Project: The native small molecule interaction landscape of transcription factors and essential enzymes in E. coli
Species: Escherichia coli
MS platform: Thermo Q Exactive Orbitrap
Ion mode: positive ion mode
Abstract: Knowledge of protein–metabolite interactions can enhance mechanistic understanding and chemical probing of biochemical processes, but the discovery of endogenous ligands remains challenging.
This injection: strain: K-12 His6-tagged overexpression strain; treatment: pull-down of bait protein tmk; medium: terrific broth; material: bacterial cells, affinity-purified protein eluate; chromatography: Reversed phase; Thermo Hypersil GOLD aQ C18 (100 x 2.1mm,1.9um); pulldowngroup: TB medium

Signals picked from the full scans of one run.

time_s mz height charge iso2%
8 279.172 4.6e4 - -
9 323.172 2.4e4 - -
12 332.146 4.5e4 - -
12 349.229 2.8e4 - -
13 364.149 2.9e4 - -
13 446.845 2.2e4 - -
16 262.076 3.5e4 - -
16 250.144 3.4e4 - -
17 201.232 2.7e4 - -
20 202.068 4.1e4 - -
20 165.131 2.1e4 - -
21 354.822 5.0e4 - -
22 328.852 4.8e4 - -
22 187.001 2.9e4 - -
22 498.793 2.5e4 - -
23 184.888 7.2e4 - -
23 235.331 4.3e4 - -
23 162.148 3.6e4 - -
23 283.055 3.1e4 - -
26 146.925 3.0e4 - -
27 262.035 4.0e4 - -
29 293.243 3.8e4 - -
29 300.012 3.2e4 - -
31 204.246 2.5e4 - -
32 365.147 3.4e4 - -
34 286.865 3.8e4 - -
34 262.076 3.2e4 - -
35 162.906 3.8e4 - -
35 242.218 3.2e4 - -
36 116.107 6.0e4 - -
36 224.881 3.9e4 - -
36 503.083 2.7e4 - -
39 280.087 4.8e4 - -
39 120.123 4.2e4 - -
41 279.179 4.0e4 - -
41 329.246 3.8e4 - -
41 403.980 3.7e4 - -
41 132.138 3.6e4 - -
41 149.024 2.4e4 - -
48 258.023 4.6e4 - -
72 899.889 8.1e4 - -
73 416.849 7.6e4 - -
74 224.086 8.2e4 - -
77 243.228 6.2e4 - -
78 436.808 7.7e4 - -
78 575.111 7.1e4 - -
78 159.149 6.9e4 - -
79 921.870 7.4e4 - -
79 458.999 6.1e4 - -
81 304.026 6.8e4 - -
81 584.839 6.2e4 - -
83 108.081 6.7e4 - -
83 384.011 5.8e4 - -
83 228.021 4.6e4 - -
84 164.920 5.3e4 - -
86 302.228 7.2e4 - -
89 111.065 5.6e4 - -
90 238.245 8.3e4 - -
91 322.036 7.0e4 - -
91 531.147 6.5e4 - -
91 877.815 5.7e4 - -
94 1391.373 7.8e4 - -
94 143.154 4.0e4 - -
95 186.221 7.3e4 - -
95 112.073 5.7e4 - -
95 121.130 3.7e4 - -
96 117.986 4.7e4 - -
99 200.219 3.4e4 - -
105 128.993 4.6e4 - -
106 204.250 7.0e4 - -
109 398.839 4.2e4 - -
109 778.826 3.1e4 - -
111 202.216 4.9e4 - -
111 932.699 4.6e4 - -
111 293.243 3.6e4 - -
114 204.246 5.2e4 - -
114 132.138 3.4e4 - -
115 137.115 5.5e4 - -
116 118.151 3.5e4 - -
118 326.858 6.7e4 - -
119 160.133 8.3e4 - -
120 742.753 4.1e4 - -
123 222.962 5.2e4 - -
123 180.901 4.5e4 - -
123 224.257 3.8e4 - -
123 392.829 3.3e4 - -
124 139.987 4.4e4 - -
124 156.918 4.0e4 - -
125 334.873 7.3e4 - -
125 396.847 7.2e4 - -
128 221.891 6.6e4 - -
128 261.883 5.7e4 - -
130 154.922 7.0e4 - -
136 235.140 8.1e4 - -
136 235.331 7.1e4 - -
136 204.246 4.2e4 - -
137 493.406 8.0e4 - -
137 146.925 5.1e4 - -
137 202.216 4.2e4 - -
137 217.084 3.7e4 - -
137 519.996 3.0e4 - -
138 356.854 8.2e4 - -
138 298.017 5.2e4 - -
138 146.153 4.5e4 - -
138 116.107 3.2e4 - -
138 568.782 3.0e4 - -
138 498.793 2.9e4 - -
139 293.243 4.9e4 - -
141 202.083 4.7e4 - -
142 219.085 4.0e4 - -
143 137.115 4.4e4 - -
145 204.251 7.1e4 - -
145 709.185 6.4e4 - -
145 322.171 5.6e4 - -
146 118.094 3.4e4 - -
148 302.034 6.0e4 - -
148 198.039 4.5e4 - -
148 176.057 4.4e4 - -
148 704.799 2.8e4 - -
150 327.855 4.0e4 - -
151 329.246 4.2e4 - -
152 242.028 8.1e4 - -
152 195.066 4.2e4 - -
152 139.987 4.0e4 - -
154 261.073 8.4e4 - -
154 220.894 7.4e4 - -
154 233.043 5.2e4 - -
156 219.085 3.9e4 - -
156 116.107 3.9e4 - -
156 363.196 2.8e4 - -
157 118.259 3.3e4 - -
159 117.959 5.7e4 - -
159 217.084 5.5e4 - -
159 319.188 3.8e4 - -
159 287.064 3.7e4 - -
159 134.117 3.0e4 - -
160 115.964 8.4e4 - -
160 199.073 7.7e4 - -
160 200.980 7.6e4 - -
160 222.961 5.1e4 - -
160 367.148 4.2e4 - -
160 263.069 4.1e4 - -
160 198.039 3.3e4 - -
161 294.170 5.3e4 - -
161 202.216 4.5e4 - -
163 279.084 8.1e4 - -
163 224.256 4.0e4 - -
163 194.048 2.8e4 - -
164 232.044 4.9e4 - -
164 146.153 4.1e4 - -
165 202.975 2.8e4 - -
166 105.131 3.2e4 - -
168 498.014 4.1e4 - -
169 575.916 4.1e4 - -
170 196.070 5.4e4 - -
173 443.973 3.3e4 - -
174 338.009 5.6e4 - -
174 303.103 5.5e4 - -
175 1391.372 5.0e4 - -
175 295.168 4.8e4 - -
177 238.245 6.5e4 - -
177 329.246 4.7e4 - -
177 260.063 4.3e4 - -
177 159.149 3.9e4 - -
178 192.052 7.0e4 - -
178 309.167 6.4e4 - -
180 117.959 5.6e4 - -
182 152.070 3.5e4 - -
187 180.101 6.3e4 - -
187 375.138 3.6e4 - -
187 118.094 3.1e4 - -
188 132.138 6.4e4 - -
188 575.111 6.3e4 - -
189 146.153 3.4e4 - -
191 350.158 3.2e4 - -
192 303.103 4.3e4 - -
192 322.171 3.0e4 - -
192 446.845 2.4e4 - -
193 302.034 5.6e4 - -
193 139.987 5.4e4 - -
193 877.818 4.6e4 - -
193 151.130 3.7e4 - -
197 118.259 3.5e4 - -
198 340.881 6.7e4 - -
198 111.092 2.7e4 - -
201 180.101 4.0e4 - -
202 509.139 5.5e4 - -
202 184.888 3.9e4 - -
204 235.332 8.0e4 - -
204 158.985 7.1e4 - -
204 204.251 7.1e4 - -
205 380.873 5.8e4 - -
207 341.995 3.7e4 - -
209 159.149 3.5e4 - -
210 204.246 4.9e4 - -
211 139.987 5.2e4 - -
211 404.178 4.3e4 - -
214 194.117 4.6e4 - -
214 324.169 4.4e4 - -
215 877.817 4.6e4 - -
216 553.129 7.3e4 - -
220 187.113 4.8e4 - -
220 317.218 4.4e4 - -
220 224.257 4.3e4 - -
220 134.117 4.0e4 - -
221 329.244 5.9e4 - -
223 531.148 7.9e4 - -
223 367.148 7.0e4 - -
223 415.131 3.2e4 - -
224 252.119 6.4e4 - -
228 204.251 4.8e4 - -
229 293.172 4.9e4 - -
230 302.034 4.0e4 - -
232 509.140 8.1e4 - -
233 340.881 5.5e4 - -
233 279.263 4.3e4 - -
236 292.180 6.5e4 - -
237 293.243 7.7e4 - -
237 202.216 4.4e4 - -
237 139.988 3.9e4 - -
239 118.259 4.1e4 - -
241 238.245 7.8e4 - -
241 200.219 6.8e4 - -
242 144.138 4.6e4 - -
242 240.221 4.4e4 - -
242 341.995 4.2e4 - -
245 194.117 4.1e4 - -
246 531.147 6.8e4 - -
246 241.230 5.1e4 - -
247 381.190 5.5e4 - -
248 118.020 3.5e4 - -
250 152.070 4.9e4 - -
251 436.014 5.9e4 - -
251 226.904 5.2e4 - -
251 536.234 3.8e4 - -
252 137.115 5.5e4 - -
252 116.962 4.7e4 - -
253 279.264 3.8e4 - -
253 192.052 3.2e4 - -
255 160.133 4.5e4 - -
256 164.929 5.3e4 - -
257 364.187 6.0e4 - -
257 105.131 3.9e4 - -
259 309.168 4.0e4 - -
259 224.257 3.3e4 - -
260 295.237 6.5e4 - -
262 563.960 5.4e4 - -
262 302.034 5.0e4 - -
264 169.133 5.0e4 - -
264 497.989 4.9e4 - -
264 367.148 4.1e4 - -
264 118.020 3.9e4 - -
268 118.225 2.9e4 - -
269 362.194 5.4e4 - -
271 115.964 5.4e4 - -
271 399.160 4.6e4 - -
273 575.111 4.7e4 - -
273 105.131 3.7e4 - -
274 204.251 6.1e4 - -
275 238.245 7.9e4 - -
275 404.179 5.8e4 - -
275 240.221 5.3e4 - -
275 341.996 4.5e4 - -
278 158.985 4.6e4 - -
279 152.070 4.8e4 - -
279 117.986 4.7e4 - -
282 180.101 4.5e4 - -
283 520.291 5.5e4 - -
284 164.929 6.2e4 - -
284 132.138 4.9e4 - -
284 279.264 4.9e4 - -
284 531.148 4.0e4 - -
285 186.911 4.8e4 - -
285 342.197 4.1e4 - -
287 324.169 7.0e4 - -
287 120.132 4.4e4 - -
288 399.160 4.3e4 - -
289 367.148 5.2e4 - -
291 181.130 5.9e4 - -
292 419.118 5.3e4 - -
293 1067.416 7.5e4 - -
293 181.100 5.5e4 - -
296 459.110 4.9e4 - -
297 525.083 4.6e4 - -
298 126.127 3.9e4 - -
301 192.174 7.0e4 - -
303 342.197 6.4e4 - -
303 121.130 4.8e4 - -
303 329.245 4.2e4 - -
306 381.190 6.9e4 - -
307 204.246 3.7e4 - -
308 324.169 6.8e4 - -
308 355.196 4.5e4 - -
310 143.154 3.4e4 - -
311 118.225 3.6e4 - -
317 160.133 7.7e4 - -
317 419.118 5.9e4 - -
317 292.180 5.6e4 - -
321 363.147 6.6e4 - -
324 514.252 5.2e4 - -
324 364.187 4.7e4 - -
325 202.216 5.4e4 - -
329 232.086 4.2e4 - -
333 204.251 7.9e4 - -
335 432.017 6.9e4 - -
335 137.115 6.1e4 - -
335 180.101 4.9e4 - -
336 317.218 4.7e4 - -
338 181.100 4.9e4 - -
339 364.187 5.8e4 - -
341 241.230 5.1e4 - -
341 118.225 4.0e4 - -
343 553.129 5.9e4 - -
343 525.083 5.3e4 - -
344 208.937 7.2e4 - -
344 274.909 6.7e4 - -
344 192.174 6.5e4 - -
344 218.189 6.4e4 - -
344 179.162 4.7e4 - -
345 157.988 5.1e4 - -
347 118.020 4.4e4 - -
348 314.279 8.1e4 - -
348 392.024 7.8e4 - -
349 117.986 6.3e4 - -
349 341.995 5.8e4 - -
350 197.164 6.5e4 - -
352 292.180 5.6e4 - -
352 419.118 5.5e4 - -
352 118.082 4.0e4 - -
353 121.130 4.0e4 - -
354 156.990 7.6e4 - -
354 181.131 5.0e4 - -
355 709.184 5.3e4 - -
357 156.078 5.6e4 - -
358 363.147 4.3e4 - -
359 186.221 7.2e4 - -
362 118.150 5.8e4 - -
364 118.259 5.6e4 - -
366 192.174 8.4e4 - -
366 126.127 5.8e4 - -
366 240.221 5.5e4 - -
367 342.196 6.5e4 - -
367 877.818 5.7e4 - -
367 329.246 5.4e4 - -
369 117.986 6.0e4 - -
376 516.315 7.2e4 - -
377 152.070 6.8e4 - -
377 317.219 6.4e4 - -
377 381.127 3.9e4 - -
380 324.169 8.0e4 - -
382 363.131 6.6e4 - -
393 474.333 7.3e4 - -
396 324.170 7.9e4 - -
397 118.020 7.8e4 - -
400 118.094 6.5e4 - -
405 180.101 7.4e4 - -
407 359.133 7.4e4 - -
419 120.132 7.4e4 - -
421 359.134 7.8e4 - -
421 397.110 6.9e4 - -
422 218.189 7.7e4 - -
426 152.070 8.1e4 - -
456 181.131 8.2e4 - -
